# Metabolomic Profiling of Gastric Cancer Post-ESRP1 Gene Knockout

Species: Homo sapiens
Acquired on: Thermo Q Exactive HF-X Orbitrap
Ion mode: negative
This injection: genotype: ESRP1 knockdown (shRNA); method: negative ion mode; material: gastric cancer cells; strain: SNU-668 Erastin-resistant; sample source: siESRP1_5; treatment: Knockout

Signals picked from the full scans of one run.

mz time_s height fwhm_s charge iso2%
288.858 434 4.7e5 8 - -
526.664 434 4.5e5 8 - -
214.880 434 4.3e5 10 - -
512.687 434 4.2e5 19 - -
462.644 434 4.2e5 12 - -
373.746 434 4.1e5 10 - -
191.854 434 4.1e5 12 - -
170.870 434 4.0e5 12 - -
555.681 434 3.3e5 5 - -
280.827 434 3.3e5 26 - -
384.718 434 3.2e5 17 - -
382.794 434 3.2e5 22 - -
163.896 434 3.7e6 10 - -
209.833 434 2.4e6 11 - -
165.894 434 2.0e6 12 - -
148.969 434 1.7e6 36 - -
371.749 434 9.4e5 21 - -
122.893 434 8.7e5 9 - -
412.745 434 8.3e5 12 - -
416.666 434 7.8e5 7 - -
487.666 434 7.3e5 8 - -
220.871 434 7.2e5 11 - -
400.691 434 6.9e5 14 - -
276.832 434 6.6e5 8 - -
326.759 434 6.5e5 31 - -
239.858 434 6.2e5 20 - -
119.907 434 5.7e5 7 - -
619.557 434 4.6e5 11 - -
543.627 434 4.4e5 11 - -
315.788 434 4.2e5 24 - -
505.637 434 4.2e5 11 - -
159.878 434 4.1e5 11 - -
296.801 434 4.1e5 6 - -
398.694 434 3.6e5 11 - -
379.781 434 3.5e5 15 - -
161.849 434 3.5e5 6 - -
606.515 434 3.1e5 3 - -
130.991 435 2.4e6 27 - -
309.797 435 2.3e6 30 - -
369.752 435 1.3e6 29 - -
396.771 435 1.1e6 13 - -
501.643 435 8.1e5 12 - -
294.803 435 7.7e5 8 - -
119.921 435 6.7e5 36 - -
503.640 435 6.5e5 12 - -
460.647 435 6.3e5 10 - -
236.845 435 5.9e5 10 - -
203.844 435 5.8e5 8 - -
518.605 435 5.3e5 12 - -
218.931 435 4.7e5 21 - -
545.624 435 4.6e5 10 - -
533.590 435 4.4e5 4 - -
324.835 435 4.3e5 33 - -
421.793 435 4.2e5 27 - -
374.681 435 4.1e5 5 - -
563.595 435 4.0e5 8 - -
604.591 435 3.3e5 11 - -
161.875 435 3.2e5 6 - -
337.796 435 3.2e5 3 - -
206.789 435 3.2e5 4 - -
216.880 435 3.1e5 7 - -
286.861 435 3.0e5 20 - -
286.772 435 2.3e6 11 - -
270.798 435 2.0e6 29 - -
313.791 435 1.9e6 13 - -
429.707 435 7.1e5 14 - -
363.834 435 7.1e5 16 - -
534.579 435 7.0e5 6 - -
402.689 435 6.8e5 8 - -
215.868 435 4.9e5 11 - -
425.713 435 4.8e5 20 - -
442.089 435 4.8e5 9 - -
147.969 435 4.7e5 27 - -
261.867 435 4.4e5 24 - -
319.825 435 4.2e5 7 - -
143.864 435 4.2e5 10 - -
310.777 435 3.8e5 7 - -
588.617 435 3.8e5 19 - -
302.835 435 3.3e5 10 - -
516.608 435 3.1e5 7 - -
311.794 436 3.2e6 29 - -
282.778 436 2.0e6 11 - -
385.726 436 1.3e6 12 - -
120.927 436 1.1e6 15 - -
168.857 436 1.1e6 17 - -
427.710 436 8.5e5 12 - -
476.621 436 7.6e5 7 - -
146.958 436 7.6e5 2 - -
383.729 436 7.0e5 10 - -
267.812 436 6.8e5 6 - -
519.614 436 6.0e5 7 - -
220.898 436 5.6e5 20 - -
528.662 436 5.5e5 14 - -
141.867 436 5.3e5 9 - -
592.538 436 5.2e5 7 - -
447.679 436 5.0e5 9 - -
536.576 436 4.9e5 5 - -
635.530 436 4.2e5 10 - -
420.660 436 4.1e5 9 - -
602.594 436 3.4e5 10 - -
244.953 436 3.3e5 14 - -
152.883 436 3.2e6 33 - -
150.886 436 3.1e6 34 - -
118.930 436 3.0e6 36 - -
253.835 436 1.5e6 23 - -
443.684 436 1.1e6 10 - -
124.923 436 8.3e5 27 - -
212.839 436 8.1e5 23 - -
445.681 436 8.0e5 11 - -
418.663 436 7.0e5 6 - -
242.790 436 6.6e5 5 - -
259.927 436 6.0e5 16 - -
458.650 436 5.8e5 9 - -
292.806 436 5.8e5 8 - -
304.743 436 5.3e5 9 - -
490.598 436 5.3e5 5 - -
561.598 436 5.2e5 12 - -
240.793 436 5.1e5 6 - -
170.854 436 4.9e5 4 - -
544.635 436 4.2e5 10 - -
330.753 436 3.8e5 12 - -
218.965 436 3.7e5 2 - -
494.592 436 3.6e5 5 - -
488.674 436 3.6e5 5 - -
324.762 436 3.5e5 29 - -
244.787 436 3.4e5 3 - -
82.985 436 3.3e5 47 - -
637.528 436 3.3e5 6 - -
617.559 436 2.9e5 11 - -
226.816 437 1.5e6 10 - -
251.838 437 1.3e6 28 - -
112.895 437 1.3e6 7 - -
216.934 437 1.3e6 34 - -
224.819 437 1.1e6 15 - -
193.879 437 1.1e6 12 - -
342.733 437 1.0e6 10 - -
138.874 437 8.6e5 33 - -
228.813 437 8.0e5 10 - -
360.704 437 7.9e5 6 - -
474.624 437 6.3e5 7 - -
243.899 437 5.9e5 9 - -
478.618 437 5.8e5 8 - -
356.710 437 5.7e5 7 - -
492.595 437 5.3e5 6 - -
401.700 437 5.2e5 9 - -
318.720 437 4.8e5 4 - -
399.703 437 4.8e5 2 - -
559.601 437 4.8e5 12 - -
548.556 437 4.1e5 5 - -
362.701 437 4.0e5 10 - -
579.569 437 3.9e5 9 - -
389.720 437 3.6e5 9 - -
538.573 437 3.3e5 3 - -
621.554 437 3.0e5 11 - -
284.775 437 3.0e6 17 - -
327.768 437 2.0e6 8 - -
300.749 437 1.9e6 6 - -
325.770 437 1.4e6 9 - -
298.752 437 1.2e6 7 - -
742.538 437 1.1e6 5 1 -
354.786 437 9.3e5 14 - -
358.707 437 8.9e5 7 - -
387.723 437 7.7e5 19 - -
195.876 437 7.6e5 10 - -
343.741 437 7.4e5 3 - -
459.658 437 7.2e5 6 - -
316.723 437 7.2e5 4 - -
255.832 437 6.8e5 6 - -
517.617 437 6.6e5 8 - -
577.572 437 5.8e5 8 - -
269.809 437 5.7e5 7 - -
410.748 437 5.5e5 12 - -
461.656 437 5.2e5 5 - -
441.687 437 5.1e5 7 - -
486.677 437 5.1e5 5 - -
432.639 437 5.0e5 3 - -
346.727 437 5.0e5 10 - -
341.744 437 4.9e5 9 - -
403.697 437 4.7e5 4 - -
521.611 437 4.5e5 5 - -
428.719 437 4.3e5 5 - -
431.705 437 3.9e5 22 - -
568.524 437 3.6e5 3 - -
345.739 437 3.5e5 7 - -
532.655 437 3.4e5 5 - -
176.889 437 3.3e5 4 - -
662.550 437 3.2e5 8 - -
477.629 437 3.1e5 2 - -
137.917 438 2.2e6 23 - -
302.746 438 1.4e6 8 - -
166.860 438 1.2e6 9 - -
352.789 438 8.4e5 8 - -
468.706 438 4.8e5 10 - -
314.725 438 4.5e5 2 - -
356.784 438 4.4e5 30 - -
368.763 438 4.3e5 3 - -
472.700 438 4.2e5 20 - -
164.937 438 4.2e5 16 - -
379.808 438 4.0e5 13 - -
139.006 438 1.3e6 7 - -
279.920 439 2.8e6 2 - -
716.522 439 9.3e5 3 - -
107.993 439 7.5e5 4 - -
203.799 439 3.3e6 3 - -
175.968 439 3.0e6 2 - -
233.927 439 2.2e6 2 - -
820.562 439 2.2e6 4 1 41
245.752 439 1.9e6 2 - -
318.704 439 1.8e6 2 - -
199.855 439 1.6e6 4 - -
319.818 439 1.4e6 3 - -
212.943 439 1.2e6 2 - -
199.793 439 1.1e6 2 - -
222.829 439 1.0e6 2 - -
126.921 439 8.7e5 39 - -
208.905 440 3.4e6 6 - -
316.707 440 2.5e6 3 - -
213.950 440 2.3e6 4 - -
199.752 440 2.0e6 3 - -
314.710 440 1.9e6 2 - -
177.836 440 1.8e6 3 - -
163.956 440 1.4e6 3 - -
211.888 440 1.2e6 3 - -
210.892 440 1.0e6 2 - -
329.847 440 9.8e5 2 - -
134.897 440 9.1e5 2 - -
235.924 440 8.9e5 3 - -
212.001 440 8.1e5 2 - -
121.950 440 4.7e5 7 - -
330.890 440 2.7e6 2 - -
151.873 440 2.7e6 6 - -
170.847 440 2.3e6 3 - -
178.833 440 1.7e6 3 - -
301.830 440 1.6e6 2 - -
206.789 440 1.1e6 3 - -
302.828 441 3.6e6 5 - -
199.860 441 3.3e6 5 - -
401.789 441 2.8e6 2 - -
399.791 441 2.6e6 5 - -
284.852 441 2.5e6 3 - -
337.816 441 2.4e6 6 - -
355.782 441 2.3e6 6 - -
304.825 441 2.3e6 8 - -
184.880 441 1.9e6 5 - -
300.831 441 1.6e6 7 - -
333.779 441 1.3e6 5 - -
305.810 441 1.2e6 3 - -
377.767 441 1.2e6 2 - -
308.773 441 1.2e6 7 - -
283.855 441 1.0e6 3 - -
206.908 441 3.5e6 7 - -
255.836 441 3.3e6 4 - -
257.833 441 2.7e6 4 - -
290.802 441 2.4e6 6 - -
357.779 441 2.0e6 5 - -
297.778 441 1.8e6 4 - -
397.794 441 1.7e6 3 - -
310.770 441 1.5e6 5 - -
396.750 441 1.4e6 5 - -
335.819 441 1.4e6 6 - -
449.705 441 1.3e6 4 - -
353.785 441 1.2e6 5 - -
359.777 441 1.2e6 4 - -
136.936 441 1.1e6 4 - -
400.745 441 1.1e6 4 - -
312.768 441 8.1e5 4 - -
354.806 442 2.4e6 5 - -
295.780 442 2.3e6 4 - -
183.927 442 2.2e6 6 - -
184.972 442 1.9e6 3 - -
157.943 442 1.9e6 5 - -
378.690 442 1.7e6 6 - -
140.886 442 1.5e6 4 - -
156.908 442 1.4e6 5 - -
241.833 442 1.3e6 4 - -
140.947 442 1.2e6 8 - -
415.655 442 1.2e6 3 - -
203.855 442 1.2e6 5 - -
353.742 442 1.1e6 4 - -
268.762 442 3.7e6 4 - -
376.766 442 3.6e6 5 - -
328.788 442 3.4e6 4 - -
272.756 442 2.4e6 4 - -
502.637 442 1.9e6 4 - -
378.763 442 1.8e6 4 - -
156.966 442 1.7e6 8 - -
226.870 442 1.6e6 2 - -
404.693 442 1.5e6 5 - -
421.690 442 1.3e6 3 - -
232.811 442 1.3e6 2 - -
185.923 442 1.2e6 6 - -
353.753 442 1.2e6 2 - -
344.783 442 8.6e5 4 - -
206.845 443 3.7e6 4 - -
344.757 443 3.3e6 4 - -
96.927 443 2.8e6 8 - -
435.713 443 2.6e6 4 - -
410.712 443 2.4e6 4 - -
409.715 443 2.2e6 4 - -
339.813 443 1.9e6 5 - -
266.764 443 1.8e6 3 - -
356.804 443 1.8e6 5 - -
494.605 443 1.6e6 3 - -
398.748 443 1.6e6 4 - -
157.914 443 1.6e6 6 - -
472.645 443 1.5e6 4 - -
402.695 443 1.3e6 4 - -
401.683 443 1.3e6 3 - -
498.642 443 1.2e6 2 - -
433.735 443 1.2e6 4 - -
283.845 443 1.2e6 3 - -
418.743 443 1.2e6 3 - -
406.690 443 1.2e6 4 - -
408.714 443 3.7e6 4 - -
282.770 443 3.6e6 5 1 81
114.919 443 3.3e6 16 - -
270.759 443 3.2e6 4 - -
398.685 443 3.0e6 4 - -
309.801 443 2.9e6 5 - -
182.977 443 2.9e6 2 - -
407.718 443 2.7e6 4 - -
342.786 443 2.7e6 5 - -
226.747 443 2.4e6 2 - -
380.687 443 2.3e6 5 - -
412.657 443 2.3e6 4 - -
204.848 443 2.2e6 4 - -
405.721 443 2.2e6 4 - -
226.874 443 2.2e6 2 - -
400.683 443 2.0e6 4 - -
414.749 443 1.8e6 5 - -
416.746 443 1.6e6 5 - -
504.634 443 1.5e6 3 - -
451.702 443 1.4e6 4 - -
402.722 443 1.4e6 4 - -
510.668 443 1.3e6 4 - -
140.949 443 1.3e6 3 - -
296.793 443 1.3e6 4 - -
280.773 443 1.2e6 4 - -
423.706 443 1.1e6 4 - -
271.760 443 1.1e6 2 - -
132.857 443 1.0e6 4 - -
207.846 443 1.0e6 3 - -
482.644 443 9.6e5 3 - -
222.501 443 6.7e5 4 - -
292.799 443 3.6e6 6 - -
427.681 443 3.3e6 3 - -
428.677 443 3.3e6 5 1 -
394.691 443 3.2e6 3 - -
416.651 443 3.1e6 4 1 85
336.795 443 3.1e6 5 - -
294.796 443 3.0e6 5 - -
414.654 443 2.9e6 4 - -
331.781 443 2.8e6 5 - -
182.885 443 2.8e6 3 - -
388.719 443 2.7e6 5 - -
492.608 443 2.6e6 4 - -
433.715 443 2.4e6 4 - -
420.689 443 2.3e6 4 - -
278.790 443 2.1e6 6 - -
390.716 443 2.1e6 4 - -
397.689 443 2.0e6 3 - -
208.843 443 1.9e6 5 - -
490.611 443 1.8e6 3 - -
386.722 443 1.8e6 4 - -
326.791 443 1.7e6 4 - -
308.757 443 1.7e6 5 - -
500.640 443 1.7e6 3 - -
298.744 443 1.6e6 5 - -
371.776 443 1.6e6 4 - -
399.685 443 1.6e6 4 - -
302.739 443 1.6e6 3 - -
474.642 443 1.5e6 3 - -
430.717 443 1.4e6 4 - -
236.771 443 1.4e6 5 - -
303.094 443 1.2e6 6 - -
132.914 443 1.1e6 3 - -
160.905 444 3.4e6 5 - -
307.761 444 1.9e6 4 - -
327.767 444 1.8e6 4 - -
395.691 444 1.8e6 3 - -
140.887 444 1.6e6 4 - -
280.788 444 1.5e6 6 - -
512.665 444 1.3e6 2 - -
343.787 444 1.3e6 3 - -
315.792 444 2.4e6 5 - -
316.789 444 2.3e6 5 - -
337.796 444 1.6e6 5 - -
214.877 444 1.5e6 7 - -
376.693 444 1.3e6 5 - -
352.815 445 3.2e6 2 - -
347.825 445 3.0e6 2 - -
558.721 445 2.6e6 2 - -
318.829 445 2.5e6 4 - -
448.735 445 2.5e6 4 - -
441.747 445 2.2e6 2 - -
451.776 445 2.1e6 2 - -
216.874 445 2.0e6 5 - -
169.934 445 1.5e6 10 - -
469.762 445 1.4e6 6 - -
324.820 445 1.4e6 2 - -
